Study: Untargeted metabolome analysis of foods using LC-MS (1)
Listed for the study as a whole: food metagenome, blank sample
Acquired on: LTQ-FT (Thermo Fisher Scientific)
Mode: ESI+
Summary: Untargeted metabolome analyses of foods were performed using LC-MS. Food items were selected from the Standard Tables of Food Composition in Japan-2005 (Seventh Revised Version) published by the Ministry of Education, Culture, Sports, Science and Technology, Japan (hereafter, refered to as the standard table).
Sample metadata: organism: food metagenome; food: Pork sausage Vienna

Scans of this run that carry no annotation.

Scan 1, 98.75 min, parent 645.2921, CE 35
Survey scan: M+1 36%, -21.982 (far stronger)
334.1721 (999), 627.3718 (161), 335.2251 (44)

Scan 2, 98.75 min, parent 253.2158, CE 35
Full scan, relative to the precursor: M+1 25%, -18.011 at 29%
235.1321 (999), 217.1223 (125), 193.1168 (35), 183.0204 (33), 197.0404 (31)

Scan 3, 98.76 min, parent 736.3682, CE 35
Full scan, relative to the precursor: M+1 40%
625.3729 (999), 624.3381 (235), 720.5331 (71), 540.2095 (69)

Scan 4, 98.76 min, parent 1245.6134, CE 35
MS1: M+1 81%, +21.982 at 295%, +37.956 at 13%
1178.4684 (999), 626.4132 (314), 539.0369 (251), 881.4370 (238), 477.9702 (153)

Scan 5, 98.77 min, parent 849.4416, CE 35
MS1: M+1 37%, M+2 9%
831.5353 (999), 670.6932 (102), 622.5433 (68), 714.3583 (65), 373.3764 (49), 367.2391 (42), 666.1328 (32)

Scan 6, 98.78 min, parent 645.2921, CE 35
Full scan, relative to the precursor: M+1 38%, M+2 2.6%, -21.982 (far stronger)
334.1708 (999), 627.3259 (140), 335.1570 (91), 398.2877 (36)

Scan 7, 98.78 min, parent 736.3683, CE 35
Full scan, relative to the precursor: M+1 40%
625.3564 (999), 624.2058 (232), 623.1425 (68), 720.7634 (54)

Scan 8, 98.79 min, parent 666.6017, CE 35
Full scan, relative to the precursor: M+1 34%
648.3051 (999), 582.7511 (692), 367.2991 (433), 649.6154 (319), 481.1660 (312), 281.7085 (268), 359.8289 (227), 629.1998 (227), 493.9138 (216), 358.4106 (203), 391.2174 (181), 580.7969 (180), 407.4017 (168), 584.0046 (135), 622.7864 (124), 361.1484 (114), 650.7065 (110), 657.0637 (107), 393.3985 (103), 603.3044 (102), 359.1682 (101), 432.2725 (97), 227.2437 (91), 467.4832 (89), 311.3192 (84), 630.0635 (83), 340.8560 (81), 469.1995 (81), 317.2688 (77), 625.9639 (77), 638.5831 (72), 533.8384 (70), 397.1910 (63), 538.2606 (38), 508.6047 (35)

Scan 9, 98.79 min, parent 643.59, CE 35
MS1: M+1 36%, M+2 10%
463.2726 (999), 625.3662 (164), 283.0893 (83), 464.2672 (73), 558.4739 (32)

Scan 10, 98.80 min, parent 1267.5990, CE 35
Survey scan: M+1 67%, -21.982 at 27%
645.3910 (999), 646.3633 (944)

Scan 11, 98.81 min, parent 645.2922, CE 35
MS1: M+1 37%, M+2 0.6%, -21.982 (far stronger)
334.2512 (999), 627.2537 (124), 335.2787 (67), 560.4627 (40), 628.5524 (32), 509.3023 (31)

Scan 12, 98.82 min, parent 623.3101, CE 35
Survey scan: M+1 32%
539.3060 (999), 540.2357 (288), 538.4662 (239), 454.1884 (72), 453.1748 (40), 511.3411 (36), 476.3239 (35), 391.3230 (34)

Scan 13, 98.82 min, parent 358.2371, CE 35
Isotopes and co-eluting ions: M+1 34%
236.2355 (999), 340.2587 (920), 328.2389 (833), 134.9817 (495), 287.1734 (250), 316.3817 (211), 125.9904 (175), 196.1797 (165), 312.2593 (148), 182.0861 (132), 176.8970 (127), 343.0748 (124), 288.2598 (122), 308.9411 (119), 329.1663 (114), 339.3123 (113), 285.1538 (110), 326.7075 (109), 210.2246 (100), 278.2390 (98), 257.2312 (89), 330.0930 (85), 341.1888 (83), 294.0324 (74), 186.9364 (72), 311.1676 (68), 303.2517 (66), 111.9840 (65), 313.2767 (64), 334.0645 (63), 168.0612 (57), 149.0367 (56), 144.9819 (52), 239.1184 (47), 159.1586 (44), 252.1455 (42)

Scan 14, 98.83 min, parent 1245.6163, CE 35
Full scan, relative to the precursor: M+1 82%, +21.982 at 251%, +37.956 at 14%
1143.2856 (999), 1088.0637 (537)

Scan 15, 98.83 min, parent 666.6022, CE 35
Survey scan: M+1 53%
639.1780 (999), 603.3832 (812), 632.7304 (542), 286.9536 (512), 648.8147 (503), 564.3160 (490), 244.2426 (466), 649.7633 (424), 306.3293 (401), 581.4678 (398), 461.2505 (390), 508.4059 (373), 623.8069 (367), 326.3065 (356), 360.4366 (356), 608.3041 (324), 630.4908 (311), 279.0174 (310), 493.3654 (262), 465.2200 (252), 593.9863 (209), 339.2527 (205), 617.2453 (160), 635.3546 (147), 615.7354 (134), 555.4608 (119), 363.2694 (113), 620.7396 (111)

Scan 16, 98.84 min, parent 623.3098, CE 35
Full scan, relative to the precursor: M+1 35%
539.2896 (999), 540.2836 (364), 538.3257 (210), 454.1554 (88), 453.3035 (50), 511.2809 (31)

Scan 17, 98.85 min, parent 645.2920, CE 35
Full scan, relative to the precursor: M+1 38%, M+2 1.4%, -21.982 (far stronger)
334.1679 (999), 335.2025 (618), 398.2737 (67), 336.2909 (48), 628.5609 (45), 471.4766 (40)

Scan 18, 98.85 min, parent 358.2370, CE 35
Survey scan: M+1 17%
236.2556 (999), 134.9701 (611), 328.1725 (427), 340.3573 (341), 287.1481 (260), 339.3049 (199), 312.3614 (156), 295.1222 (115), 325.9847 (89), 313.1345 (88), 271.2360 (75), 253.1422 (68), 182.2082 (67), 269.2697 (58), 257.2486 (50), 285.1534 (50), 114.0820 (49), 301.1428 (47), 140.0572 (45), 237.1580 (44), 159.1547 (40), 177.1823 (35), 291.1214 (34), 245.2965 (31)

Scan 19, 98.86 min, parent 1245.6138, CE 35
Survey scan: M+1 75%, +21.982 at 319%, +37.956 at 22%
679.4655 (999), 567.2543 (307)

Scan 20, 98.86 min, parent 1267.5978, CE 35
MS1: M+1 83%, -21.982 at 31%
645.3647 (999), 646.4534 (826), 647.5163 (47)

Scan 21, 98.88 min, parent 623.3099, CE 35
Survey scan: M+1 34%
538.2734 (999), 453.2247 (72), 510.4154 (34)

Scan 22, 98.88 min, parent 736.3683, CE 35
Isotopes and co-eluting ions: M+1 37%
623.2552 (999), 538.3601 (116)

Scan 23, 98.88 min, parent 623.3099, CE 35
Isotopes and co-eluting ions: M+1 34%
539.2779 (999), 540.2636 (470), 538.4728 (248), 454.1379 (93), 453.1618 (46)

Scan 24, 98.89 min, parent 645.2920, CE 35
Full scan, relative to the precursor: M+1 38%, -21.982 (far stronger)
334.1481 (999), 335.1566 (423), 628.5193 (55), 399.2682 (37), 618.4781 (31), 561.3215 (31)

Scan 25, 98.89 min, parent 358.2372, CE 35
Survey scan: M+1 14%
236.1325 (999), 135.0242 (657), 328.3565 (252), 327.4041 (119), 271.0099 (112), 289.2385 (56), 265.7746 (52), 196.1831 (52), 285.3317 (47), 301.9695 (46), 209.1492 (40), 168.0755 (37), 177.1518 (37), 313.3896 (35), 135.8197 (34), 287.2673 (31), 183.0004 (30)

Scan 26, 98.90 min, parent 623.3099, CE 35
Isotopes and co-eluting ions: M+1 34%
538.2457 (999), 453.1433 (79)

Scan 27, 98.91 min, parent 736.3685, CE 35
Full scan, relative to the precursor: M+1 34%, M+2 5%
623.2170 (999), 538.4130 (97)

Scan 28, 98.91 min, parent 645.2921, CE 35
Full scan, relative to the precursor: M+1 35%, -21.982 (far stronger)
334.2384 (999), 335.3331 (978), 628.3339 (78), 618.4845 (76), 399.3278 (69), 398.1767 (61), 472.5710 (56), 629.3132 (52), 442.1971 (52)

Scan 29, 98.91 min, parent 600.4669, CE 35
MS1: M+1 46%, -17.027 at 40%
583.3405 (999), 301.0863 (46), 539.4310 (38), 415.2537 (31)

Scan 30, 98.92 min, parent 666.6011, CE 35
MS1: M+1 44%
648.7005 (999), 530.5601 (989), 536.2742 (957), 603.5941 (913), 486.3174 (817), 631.2803 (540), 650.0091 (469), 485.4609 (428), 373.3270 (410), 623.1519 (396), 589.6905 (391), 626.7998 (372), 635.6480 (354), 358.0461 (319), 273.7818 (313), 610.8709 (307), 594.7280 (301), 287.9460 (297), 647.9820 (230), 552.9329 (224), 617.4537 (218), 366.1983 (203), 553.5352 (186), 608.8694 (166), 585.5240 (160), 632.3965 (143), 581.4671 (140), 173.9811 (133), 361.3401 (129), 410.6774 (116), 470.6702 (107), 335.2997 (104), 356.7812 (94), 414.4380 (88), 566.5645 (69)

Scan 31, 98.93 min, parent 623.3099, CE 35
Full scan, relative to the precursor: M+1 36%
538.2258 (999), 453.1382 (94), 510.3798 (30)

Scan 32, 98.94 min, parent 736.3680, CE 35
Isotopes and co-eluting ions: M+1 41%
623.1911 (999), 538.3192 (90)

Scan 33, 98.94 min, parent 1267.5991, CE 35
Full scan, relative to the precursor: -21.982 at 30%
645.4357 (999), 1248.6118 (112), 1231.4082 (92), 646.6238 (81), 1014.8856 (54), 851.9056 (47), 1236.8302 (40), 1039.9312 (38), 1084.0828 (36), 571.5826 (35)

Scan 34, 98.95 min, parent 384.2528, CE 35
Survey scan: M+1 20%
283.1954 (999), 311.2944 (239), 135.0600 (207), 187.1227 (133), 285.2589 (99), 161.0629 (80), 217.1609 (77), 257.3038 (60), 173.1513 (40), 201.0191 (36), 313.2328 (32), 239.2554 (31), 189.0515 (30)

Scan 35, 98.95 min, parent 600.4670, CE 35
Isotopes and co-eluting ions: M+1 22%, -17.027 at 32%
583.3629 (999), 415.2344 (56), 582.1306 (43), 495.5352 (37), 539.2231 (33)

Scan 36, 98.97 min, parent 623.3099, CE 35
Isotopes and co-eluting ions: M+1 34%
538.2763 (999), 539.2701 (513), 453.0898 (88), 454.2355 (42)

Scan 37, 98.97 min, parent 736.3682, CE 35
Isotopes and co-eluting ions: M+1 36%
624.2731 (999), 623.2032 (110), 677.7410 (56), 539.5031 (44)

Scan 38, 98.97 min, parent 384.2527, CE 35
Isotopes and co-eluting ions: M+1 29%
283.1627 (999), 311.2153 (234), 134.9724 (201), 187.1537 (134), 285.1935 (115), 161.0362 (80), 217.0635 (78), 175.1346 (55), 173.0053 (52), 189.1042 (51), 239.2706 (48), 201.1071 (44), 257.2172 (42)

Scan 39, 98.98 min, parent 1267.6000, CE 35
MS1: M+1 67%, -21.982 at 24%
645.3510 (999), 722.6716 (156), 818.0675 (103), 1078.1580 (82), 1119.5862 (72), 635.6754 (64), 835.4423 (60), 956.1943 (60), 621.7584 (56), 1248.5737 (48)

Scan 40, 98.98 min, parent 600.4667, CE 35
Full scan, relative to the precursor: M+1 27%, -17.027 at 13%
583.3643 (999), 301.1028 (82), 415.3571 (62), 265.0419 (46), 309.2280 (39), 257.0757 (39), 539.2418 (35)
